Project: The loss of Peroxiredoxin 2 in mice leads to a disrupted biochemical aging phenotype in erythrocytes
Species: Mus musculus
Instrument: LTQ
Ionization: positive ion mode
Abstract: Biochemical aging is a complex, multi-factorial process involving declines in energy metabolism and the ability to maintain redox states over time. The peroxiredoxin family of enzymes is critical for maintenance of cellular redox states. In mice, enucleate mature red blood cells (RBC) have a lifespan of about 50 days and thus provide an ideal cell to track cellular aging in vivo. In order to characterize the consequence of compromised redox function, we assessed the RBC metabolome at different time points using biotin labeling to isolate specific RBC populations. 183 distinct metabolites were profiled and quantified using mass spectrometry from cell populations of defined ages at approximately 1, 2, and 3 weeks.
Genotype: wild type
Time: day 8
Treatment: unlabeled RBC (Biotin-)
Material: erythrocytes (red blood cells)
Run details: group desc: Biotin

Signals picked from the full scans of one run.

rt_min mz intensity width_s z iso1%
6.20 829.5 1.6e5 6 - -
6.20 401.3 1.3e5 4 1 30
6.20 338.3 1.1e5 2 1 34
6.21 148.9 4.2e5 10 - -
6.21 853.5 9.5e4 3 - -
6.21 166.1 8.6e4 33 - -
6.21 816.5 8.1e4 7 - -
6.21 666.2 1.1e5 2 1 47
6.22 180.8 8.9e5 9 - -
6.22 435.3 2.2e5 2 - -
6.23 194.8 2.5e5 10 - -
6.23 853.8 1.4e5 3 - -
6.23 828.5 8.5e4 4 - -
6.24 423.0 4.5e5 4 1 30
6.24 806.5 2.0e5 4 1 60
6.24 434.5 1.8e5 4 - -
6.24 857.7 1.4e5 4 1 71
6.24 186.9 9.4e4 13 - -
6.24 422.3 8.6e4 3 - -
6.25 102.2 3.5e5 27 - -
6.25 435.0 2.2e5 4 - -
6.25 857.0 1.0e5 3 - -
6.25 441.3 9.1e4 4 - -
6.25 851.5 8.2e4 2 - -
6.25 419.1 1.7e6 4 1 29
6.25 853.5 6.8e5 2 1 35
6.25 780.4 1.9e5 4 1 55
6.25 434.1 1.6e5 4 - -
6.25 200.8 1.6e5 17 - -
6.25 436.9 1.0e5 3 - -
6.26 815.5 1.4e5 7 - -
6.26 828.9 1.1e5 5 - -
6.26 433.3 9.8e4 8 - -
6.28 435.7 4.6e5 4 - -
6.28 180.2 2.4e5 14 - -
6.28 852.1 8.8e4 4 - -
6.28 164.9 4.9e5 6 - -
6.28 196.8 2.1e5 15 - -
6.28 101.2 8.2e4 16 - -
6.29 394.5 9.3e4 5 - -
6.31 246.0 2.3e5 6 1 23
6.31 229.1 1.1e5 6 - -
6.32 172.1 8.1e4 6 - -
6.34 279.0 1.3e5 15 - -
6.34 204.1 1.0e5 8 - -
6.34 411.6 9.4e4 6 - -
6.38 324.3 1.2e5 12 1 30
6.38 336.8 8.1e4 7 - -
6.41 164.0 1.9e5 22 - -
6.42 135.1 1.7e5 17 - -
6.42 169.1 9.6e4 55 - -
6.42 152.1 8.3e4 51 - -
6.43 195.8 8.1e5 16 - -
6.43 151.1 1.6e5 25 - -
6.44 198.0 1.5e5 20 - -
6.44 186.1 9.1e4 33 - -
6.44 124.1 8.1e4 36 - -
6.47 182.0 8.4e4 43 - -
6.53 209.8 1.3e5 29 - -
6.96 148.1 9.0e4 2 - -
